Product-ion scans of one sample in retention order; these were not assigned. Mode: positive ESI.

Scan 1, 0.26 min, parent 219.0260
104.105: 95 | 116.066: 44 | 116.890: 83 | 125.985: 44 | 130.935: 38 | 143.990: 119 |
150.002: 54 | 156.878: 48 | 160.097: 137 | 172.028: 42 | 182.994: 52 | 192.057: 79 |
196.018: 73 | 203.034: 58 | 208.011: 40 | 215.996: 38 | 219.028: 1000

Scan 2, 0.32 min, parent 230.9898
116.069: 354 | 124.997: 112 | 127.022: 139 | 133.064: 159 | 135.956: 104 | 142.084: 235 |
143.012: 120 | 143.093: 120 | 146.010: 203 | 152.071: 135 | 156.973: 131 | 166.002: 120 |
168.025: 104 | 179.996: 139 | 185.095: 175 | 186.107: 243 | 189.000: 243 | 195.063: 104 |
200.003: 175 | 200.044: 112 | 207.103: 139 | 209.046: 354 | 212.010: 199 | 214.057: 163 |
220.980: 112 | 221.012: 223 | 229.157: 343 | 230.991: 1000

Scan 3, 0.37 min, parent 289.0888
90.944: 18 | 93.069: 16 | 97.026: 15 | 110.975: 19 | 113.959: 31 | 127.036: 69 |
144.101: 146 | 150.967: 34 | 154.991: 15 | 162.993: 18 | 183.004: 14 | 185.035: 65 |
187.042: 19 | 191.183: 13 | 199.984: 13 | 202.966: 13 | 203.051: 209 | 204.952: 16 |
219.019: 14 | 222.035: 13 | 227.957: 16 | 229.095: 41 | 233.049: 19 | 244.072: 30 |
244.938: 15 | 248.925: 16 | 277.015: 19 | 289.088: 1000

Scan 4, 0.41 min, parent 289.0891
97.029: 10 | 113.961: 13 | 127.038: 103 | 128.040: 6 | 142.020: 7 | 144.098: 18 |
156.003: 10 | 173.092: 6 | 184.968: 6 | 185.040: 59 | 189.056: 6 | 200.080: 10 |
201.977: 7 | 203.052: 186 | 204.054: 14 | 205.028: 14 | 205.057: 9 | 208.060: 7 |
214.059: 7 | 216.995: 7 | 223.040: 16 | 230.086: 7 | 243.103: 8 | 262.947: 9 |
263.060: 11 | 269.060: 7 | 278.183: 8 | 289.088: 1000

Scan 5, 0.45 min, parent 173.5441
119.019: 187 | 127.035: 65 | 128.026: 147 | 128.148: 72 | 132.021: 61 | 132.964: 67 |
133.036: 80 | 136.029: 82 | 137.027: 74 | 148.037: 55 | 149.013: 57 | 149.942: 38 |
150.014: 55 | 151.023: 42 | 158.995: 86 | 160.961: 44 | 161.015: 40 | 162.038: 267 |
171.041: 1000

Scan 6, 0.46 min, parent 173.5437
85.028: 30 | 85.077: 47 | 97.027: 39 | 98.973: 35 | 103.996: 57 | 110.023: 51 |
119.016: 39 | 120.980: 41 | 123.019: 56 | 124.988: 127 | 126.996: 57 | 128.138: 66 |
130.047: 41 | 132.001: 95 | 137.027: 90 | 141.029: 30 | 145.048: 56 | 150.013: 47 |
157.046: 41 | 161.013: 41 | 162.042: 132 | 164.191: 37 | 164.986: 54 | 170.991: 34 |
171.040: 1000 | 172.043: 144

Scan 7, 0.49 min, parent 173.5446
74.998: 56 | 101.006: 58 | 111.016: 49 | 115.008: 33 | 116.985: 66 | 120.024: 61 |
127.007: 54 | 128.021: 86 | 131.927: 52 | 132.005: 77 | 133.021: 73 | 137.027: 91 |
139.032: 51 | 140.022: 40 | 142.998: 79 | 144.111: 40 | 146.996: 107 | 148.032: 89 |
150.016: 44 | 151.993: 44 | 152.028: 40 | 155.010: 56 | 161.015: 51 | 161.994: 44 |
162.010: 38 | 162.036: 259 | 165.007: 58 | 171.040: 1000

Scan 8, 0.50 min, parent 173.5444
97.031: 42 | 106.027: 32 | 128.022: 105 | 158.004: 31 | 158.997: 38 | 161.011: 67 |
162.036: 237 | 162.998: 33 | 170.977: 31 | 171.042: 1000

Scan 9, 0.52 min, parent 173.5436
97.028: 39 | 110.014: 33 | 119.023: 37 | 125.003: 34 | 126.025: 40 | 127.064: 37 |
128.023: 78 | 128.980: 33 | 129.015: 46 | 130.028: 31 | 133.017: 32 | 137.029: 31 |
148.039: 55 | 150.015: 69 | 151.011: 34 | 158.996: 48 | 161.012: 63 | 162.038: 114 |
171.042: 1000

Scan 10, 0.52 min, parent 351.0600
124.992: 137 | 141.023: 95 | 143.001: 245 | 143.027: 100 | 145.051: 125 | 160.076: 411 |
161.016: 166 | 168.059: 95 | 168.081: 133 | 182.031: 125 | 185.010: 311 | 195.059: 108 |
203.025: 606 | 205.009: 100 | 215.026: 154 | 221.031: 224 | 237.062: 116 | 263.042: 407 |
264.071: 149 | 289.085: 129 | 305.049: 295 | 310.129: 195 | 323.063: 212 | 325.072: 149 |
341.075: 353 | 349.056: 129 | 349.135: 166 | 351.065: 1000

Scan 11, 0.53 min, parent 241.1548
103.882: 140 | 128.108: 115 | 137.015: 108 | 150.056: 125 | 155.088: 86 | 173.065: 115 |
175.032: 72 | 189.056: 118 | 191.039: 75 | 208.926: 54 | 218.012: 90 | 219.050: 50 |
223.969: 43 | 241.157: 1000

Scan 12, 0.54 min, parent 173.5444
85.028: 46 | 97.029: 42 | 119.017: 40 | 128.020: 75 | 143.000: 56 | 150.013: 57 |
153.027: 44 | 158.996: 37 | 162.038: 224 | 171.003: 34 | 171.042: 1000

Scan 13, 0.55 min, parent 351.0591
124.990: 107 | 143.001: 336 | 145.051: 71 | 148.069: 124 | 149.039: 65 | 160.003: 68 |
160.077: 441 | 161.012: 218 | 161.078: 65 | 177.002: 102 | 179.030: 68 | 185.015: 107 |
195.012: 85 | 198.969: 71 | 203.023: 1000 | 221.031: 438 | 231.083: 73 | 240.982: 71 |
263.040: 412 | 289.083: 260 | 305.056: 116 | 323.018: 73 | 323.067: 466 | 332.076: 79 |
341.075: 104 | 342.075: 76 | 343.088: 76 | 351.059: 881

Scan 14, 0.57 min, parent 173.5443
85.029: 35 | 115.006: 94 | 119.015: 32 | 128.023: 159 | 133.017: 58 | 143.003: 40 |
148.038: 71 | 150.009: 31 | 157.042: 31 | 162.037: 280 | 163.016: 43 | 170.999: 58 |
171.040: 1000

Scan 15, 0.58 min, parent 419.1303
85.028: 136 | 97.026: 148 | 124.991: 143 | 127.034: 247 | 143.004: 136 | 145.049: 467 |
146.052: 92 | 156.022: 75 | 163.063: 186 | 173.987: 80 | 179.026: 99 | 203.024: 356 |
221.032: 259 | 233.009: 80 | 234.062: 119 | 234.985: 94 | 245.031: 92 | 256.094: 82 |
261.026: 80 | 263.046: 339 | 281.056: 107 | 286.079: 787 | 305.052: 102 | 323.062: 189 |
365.084: 82 | 370.982: 80 | 409.100: 1000 | 410.105: 162

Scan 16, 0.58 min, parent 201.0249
85.026: 85 | 106.010: 68 | 109.098: 68 | 113.956: 124 | 116.949: 85 | 119.012: 111 |
130.978: 72 | 132.101: 65 | 133.017: 78 | 138.054: 94 | 139.008: 101 | 140.967: 94 |
142.999: 121 | 148.037: 107 | 154.028: 91 | 158.961: 72 | 162.041: 121 | 162.132: 85 |
171.041: 1000 | 172.006: 85 | 175.967: 88 | 176.980: 277 | 179.021: 166 | 183.118: 104 |
184.043: 68 | 184.973: 111 | 194.996: 88 | 201.023: 98

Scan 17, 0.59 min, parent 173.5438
139.006: 34 | 140.024: 37 | 150.018: 51 | 158.996: 37 | 162.036: 219 | 162.173: 38 |
171.041: 1000

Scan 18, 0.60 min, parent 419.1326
85.028: 696 | 91.041: 130 | 97.028: 196 | 115.038: 98 | 119.089: 70 | 124.988: 83 |
127.035: 223 | 145.050: 664 | 161.009: 83 | 163.061: 94 | 185.014: 234 | 200.043: 123 |
203.022: 319 | 219.016: 96 | 221.035: 243 | 226.042: 74 | 234.061: 194 | 245.028: 128 |
263.041: 221 | 286.083: 1000 | 286.352: 66 | 305.053: 219 | 323.049: 125 | 341.071: 260 |
365.092: 81 | 409.103: 855 | 410.101: 211 | 411.101: 68

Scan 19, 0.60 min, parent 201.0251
86.093: 103 | 110.973: 76 | 113.963: 66 | 114.974: 86 | 115.006: 43 | 127.078: 90 |
137.107: 83 | 140.003: 76 | 157.078: 83 | 158.088: 50 | 161.013: 53 | 163.991: 100 |
166.997: 100 | 167.133: 70 | 168.958: 86 | 171.040: 1000 | 176.969: 269 | 181.979: 76 |
184.046: 80 | 185.064: 116 | 188.972: 73 | 191.033: 136 | 194.992: 126

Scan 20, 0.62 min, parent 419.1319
85.027: 459 | 97.029: 174 | 99.046: 122 | 109.031: 95 | 115.037: 92 | 127.012: 114 |
127.038: 345 | 143.002: 109 | 145.049: 715 | 167.999: 95 | 177.034: 133 | 185.023: 90 |
191.040: 109 | 203.019: 198 | 219.020: 92 | 221.033: 332 | 234.057: 171 | 236.049: 90 |
245.026: 111 | 263.045: 139 | 286.081: 1000 | 293.190: 92 | 323.065: 321 | 330.019: 90 |
341.072: 90 | 365.073: 234 | 409.101: 921 | 410.110: 177

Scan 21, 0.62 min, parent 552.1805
85.027: 63 | 127.036: 67 | 145.049: 92 | 203.019: 36 | 203.053: 145 | 267.114: 40 |
284.134: 136 | 286.079: 87 | 289.088: 1000 | 409.108: 52

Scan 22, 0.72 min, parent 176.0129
107.050: 479 | 116.932: 500 | 116.981: 583 | 130.985: 479 | 141.053: 375 | 149.015: 833 |
158.002: 1000 | 158.968: 542 | 159.109: 312 | 159.945: 500 | 170.957: 500

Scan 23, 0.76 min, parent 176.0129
91.054: 447 | 106.996: 702 | 116.976: 681 | 118.928: 532 | 125.001: 788 | 131.055: 404 |
140.957: 873 | 147.034: 575 | 152.954: 404 | 156.958: 1000 | 161.052: 639 | 170.959: 511 |
176.013: 447

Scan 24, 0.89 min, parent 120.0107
96.995: 289 | 120.012: 1000

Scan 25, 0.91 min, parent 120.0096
78.983: 77 | 96.994: 200 | 120.012: 1000

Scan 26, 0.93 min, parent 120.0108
78.984: 151 | 96.995: 164 | 98.998: 53 | 99.041: 104 | 114.986: 50 | 115.006: 113 |
120.010: 1000

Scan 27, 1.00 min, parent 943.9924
168.040: 101 | 364.164: 64 | 429.187: 86 | 432.996: 58 | 434.891: 61 | 454.871: 52 |
470.215: 64 | 476.935: 104 | 494.520: 74 | 508.137: 52 | 535.449: 68 | 542.937: 71 |
568.774: 101 | 569.023: 71 | 597.837: 74 | 626.746: 83 | 645.712: 77 | 658.096: 74 |
738.627: 64 | 745.732: 55 | 761.517: 61 | 795.850: 55 | 809.347: 74 | 848.967: 58 |
854.877: 80 | 904.572: 55 | 927.049: 135 | 943.989: 1000

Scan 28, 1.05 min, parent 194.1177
107.997: 129 | 111.081: 68 | 116.933: 104 | 161.045: 86 | 170.957: 72 | 171.007: 50 |
176.984: 54 | 179.042: 136 | 194.120: 1000

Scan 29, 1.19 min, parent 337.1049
137.074: 64 | 147.044: 45 | 171.065: 47 | 173.024: 100 | 173.116: 47 | 179.034: 60 |
189.096: 70 | 193.114: 64 | 197.078: 87 | 198.078: 49 | 213.013: 53 | 229.104: 47 |
231.032: 49 | 236.951: 47 | 294.912: 66 | 295.911: 62 | 298.789: 79 | 308.905: 62 |
311.979: 55 | 312.917: 60 | 313.925: 83 | 316.901: 68 | 317.044: 47 | 328.098: 57 |
328.931: 49 | 335.034: 60 | 335.072: 91 | 337.102: 1000

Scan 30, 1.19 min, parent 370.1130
101.050: 84 | 127.033: 72 | 133.050: 72 | 143.006: 100 | 147.043: 177 | 171.026: 97 |
178.050: 82 | 185.130: 74 | 189.012: 77 | 193.039: 391 | 197.983: 64 | 206.045: 225 |
208.060: 1000 | 216.961: 64 | 233.019: 82 | 246.005: 292 | 261.028: 135 | 296.941: 79 |
297.046: 77 | 301.025: 66 | 315.936: 84 | 320.163: 64 | 324.019: 77 | 340.982: 276 |
354.878: 153 | 360.687: 69 | 368.088: 79 | 370.114: 862

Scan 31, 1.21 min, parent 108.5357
87.003: 373 | 96.002: 64 | 96.522: 57 | 97.514: 128 | 98.466: 67 | 98.512: 1000 |
98.764: 52 | 98.847: 43

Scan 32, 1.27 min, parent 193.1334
83.088: 78 | 89.057: 235 | 105.032: 359 | 116.046: 101 | 135.040: 74 | 140.057: 138 |
142.972: 97 | 151.051: 83 | 168.979: 111 | 176.109: 576 | 177.108: 134 | 177.128: 143 |
184.965: 83 | 193.131: 1000

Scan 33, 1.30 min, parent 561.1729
118.066: 31 | 132.083: 36 | 146.060: 254 | 147.038: 71 | 159.091: 59 | 188.071: 1000 |
189.071: 119 | 205.096: 728 | 206.099: 129

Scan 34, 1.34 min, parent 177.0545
84.959: 62 | 99.081: 50 | 102.970: 46 | 106.041: 38 | 125.004: 114 | 131.085: 44 |
134.022: 64 | 135.018: 46 | 136.064: 32 | 140.960: 46 | 145.027: 472 | 146.029: 48 |
149.061: 74 | 150.014: 58 | 151.062: 42 | 152.159: 22 | 157.999: 52 | 177.052: 1000

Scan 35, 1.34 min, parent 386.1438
87.033: 39 | 120.080: 643 | 138.094: 65 | 145.028: 199 | 147.043: 140 | 149.071: 62 |
159.076: 40 | 177.054: 1000 | 184.114: 40 | 205.072: 48 | 207.064: 66 | 208.136: 53 |
217.083: 42 | 222.032: 40 | 224.070: 42 | 234.075: 59 | 239.045: 45 | 285.023: 42 |
297.062: 42 | 315.048: 52 | 321.031: 46 | 340.086: 42 | 341.118: 43 | 342.968: 56 |
347.067: 43 | 367.021: 51 | 384.092: 79 | 386.144: 422

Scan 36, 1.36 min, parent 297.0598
85.017: 79 | 86.096: 110 | 99.039: 61 | 105.034: 1000 | 106.036: 128 | 121.062: 64 |
123.042: 174 | 134.044: 87 | 136.044: 187 | 136.060: 304 | 147.042: 138 | 148.049: 77 |
186.093: 77 | 191.051: 79 | 229.925: 87 | 231.106: 92 | 245.053: 64 | 248.026: 64 |
257.259: 82 | 257.998: 74 | 274.076: 69 | 277.149: 82 | 281.016: 82 | 284.988: 72 |
285.043: 95 | 295.080: 66 | 295.128: 77 | 297.059: 97

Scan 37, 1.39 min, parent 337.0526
105.029: 37 | 106.037: 21 | 120.050: 15 | 127.040: 21 | 128.071: 18 | 132.082: 20 |
141.050: 19 | 144.082: 18 | 147.011: 45 | 147.044: 352 | 167.049: 17 | 173.039: 18 |
181.048: 23 | 185.041: 28 | 190.092: 19 | 215.019: 36 | 261.095: 15 | 279.070: 15 |
287.073: 20 | 287.183: 33 | 301.022: 20 | 302.055: 20 | 304.098: 20 | 305.978: 24 |
321.106: 24 | 335.041: 19 | 335.113: 26 | 337.053: 1000

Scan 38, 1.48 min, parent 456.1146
177.054: 30 | 193.036: 233 | 208.060: 1000 | 209.063: 130 | 273.132: 48 | 453.195: 80 |
454.191: 33 | 456.113: 39

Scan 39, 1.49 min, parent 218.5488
98.970: 36 | 105.051: 92 | 130.066: 95 | 131.045: 82 | 132.076: 95 | 134.059: 82 |
147.046: 125 | 159.063: 148 | 159.080: 85 | 172.068: 115 | 173.085: 1000 | 174.089: 92 |
174.999: 56 | 176.048: 121 | 184.984: 49 | 188.962: 98 | 192.998: 62 | 195.022: 75 |
198.069: 82 | 200.068: 157 | 203.041: 69 | 205.112: 95 | 210.958: 85 | 216.045: 79

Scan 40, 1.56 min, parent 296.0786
84.958: 38 | 97.029: 79 | 98.976: 69 | 105.036: 36 | 110.975: 41 | 124.991: 47 |
131.002: 49 | 143.005: 36 | 156.025: 36 | 163.038: 1000 | 164.041: 74 | 177.005: 38 |
179.025: 40 | 185.014: 76 | 191.024: 51 | 203.023: 72 | 209.031: 39 | 219.016: 120 |
221.038: 64 | 237.029: 89 | 255.052: 70 | 264.056: 99 | 273.061: 769 | 274.063: 69 |
279.010: 43 | 282.066: 53 | 291.037: 72 | 292.038: 39

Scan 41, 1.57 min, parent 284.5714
92.062: 59 | 107.048: 61 | 130.991: 67 | 160.048: 69 | 163.039: 1000 | 164.041: 112 |
165.043: 107 | 176.985: 75 | 177.054: 61 | 185.005: 89 | 202.016: 63 | 202.086: 61 |
205.036: 77 | 212.030: 85 | 219.014: 114 | 221.008: 77 | 239.049: 61 | 255.052: 112 |
261.008: 79 | 262.956: 61 | 264.704: 87 | 265.024: 65 | 273.065: 821 | 273.290: 93 |
274.069: 107 | 277.007: 65 | 281.064: 67 | 282.068: 77

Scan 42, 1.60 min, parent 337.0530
83.045: 16 | 105.032: 40 | 109.027: 16 | 128.068: 15 | 139.059: 18 | 139.132: 16 |
147.043: 29 | 157.099: 18 | 176.157: 18 | 184.015: 21 | 194.051: 18 | 201.122: 17 |
209.044: 16 | 230.054: 33 | 240.112: 18 | 246.140: 17 | 258.104: 21 | 259.115: 20 |
265.121: 20 | 279.071: 16 | 306.235: 23 | 306.960: 21 | 312.928: 16 | 319.036: 24 |
322.034: 17 | 328.931: 16 | 335.147: 24 | 337.052: 1000

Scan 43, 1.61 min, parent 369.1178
105.033: 39 | 117.033: 44 | 145.029: 225 | 147.044: 97 | 177.055: 1000 | 178.055: 108 |
208.061: 88

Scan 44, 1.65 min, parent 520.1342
85.027: 49 | 178.025: 53 | 193.049: 1000 | 194.053: 135 | 215.032: 74 | 237.028: 33 |
270.006: 32 | 331.099: 83 | 355.102: 283 | 356.107: 62 | 501.162: 43 | 520.133: 513

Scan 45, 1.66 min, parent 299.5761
85.028: 191 | 116.988: 51 | 161.012: 62 | 170.020: 48 | 171.033: 54 | 177.053: 48 |
178.027: 84 | 193.049: 656 | 194.052: 121 | 201.006: 116 | 205.012: 61 | 206.033: 97 |
207.004: 62 | 210.970: 57 | 215.042: 65 | 217.800: 54 | 219.017: 84 | 233.983: 56 |
237.028: 76 | 250.970: 64 | 251.999: 59 | 264.967: 64 | 270.058: 104 | 279.063: 1000 |
280.061: 92 | 288.068: 84 | 291.008: 70 | 297.071: 159

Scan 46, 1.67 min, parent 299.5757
85.026: 89 | 133.028: 106 | 158.977: 57 | 159.118: 70 | 175.040: 193 | 179.028: 66 |
188.988: 70 | 193.050: 704 | 194.053: 131 | 200.240: 68 | 200.982: 85 | 206.030: 121 |
219.015: 157 | 233.986: 59 | 237.027: 288 | 242.077: 78 | 251.991: 66 | 260.121: 68 |
264.978: 256 | 267.994: 61 | 270.003: 64 | 270.056: 114 | 270.297: 66 | 279.064: 1000 |
281.076: 57 | 285.021: 70 | 288.063: 117 | 297.075: 197

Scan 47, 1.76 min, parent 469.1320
176.070: 1000 | 177.071: 39 | 207.052: 189 | 222.076: 291 | 223.078: 47 | 422.184: 34 |
467.165: 59 | 469.136: 215

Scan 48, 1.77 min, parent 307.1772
98.972: 63 | 114.100: 87 | 144.991: 40 | 145.029: 97 | 171.035: 47 | 177.012: 64 |
177.055: 718 | 178.061: 95 | 179.060: 40 | 204.047: 56 | 213.750: 47 | 214.258: 42 |
220.081: 50 | 228.121: 40 | 241.055: 40 | 248.088: 79 | 248.128: 47 | 249.134: 67 |
255.021: 40 | 266.218: 47 | 277.075: 63 | 281.937: 42 | 285.122: 38 | 285.900: 45 |
285.932: 41 | 289.046: 58 | 290.141: 38 | 307.181: 1000

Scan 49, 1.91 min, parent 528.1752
161.131: 34 | 175.036: 39 | 207.052: 140 | 208.055: 71 | 222.042: 50 | 222.076: 1000 |
223.058: 33 | 223.078: 127 | 415.161: 57 | 457.154: 31 | 483.153: 49

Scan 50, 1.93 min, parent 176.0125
116.977: 129 | 121.065: 153 | 125.005: 166 | 129.020: 215 | 132.035: 129 | 133.967: 117 |
134.038: 74 | 145.026: 1000 | 145.104: 135 | 149.023: 190 | 149.055: 141 | 150.009: 147 |
156.970: 153 | 157.966: 135 | 159.114: 252 | 160.986: 227

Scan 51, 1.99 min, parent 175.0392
84.959: 449 | 91.054: 469 | 106.990: 469 | 114.970: 408 | 141.039: 571 | 142.069: 633 |
145.030: 367 | 148.049: 326 | 148.077: 265 | 152.061: 877 | 155.029: 1000 | 156.001: 224 |
157.087: 408 | 158.001: 531 | 166.035: 510 | 167.936: 408 | 175.040: 735

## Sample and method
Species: Citrus sinensis
Acquired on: maXis 4G
Preparation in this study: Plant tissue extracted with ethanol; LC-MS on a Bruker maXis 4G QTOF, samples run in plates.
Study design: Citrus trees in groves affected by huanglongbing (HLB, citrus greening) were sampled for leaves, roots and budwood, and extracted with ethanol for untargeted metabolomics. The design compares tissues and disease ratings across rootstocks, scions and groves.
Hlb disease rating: 4
Material: Roots
Health: Sick
Genotype: rootstock: Swingle
Strain: Valencia
Study: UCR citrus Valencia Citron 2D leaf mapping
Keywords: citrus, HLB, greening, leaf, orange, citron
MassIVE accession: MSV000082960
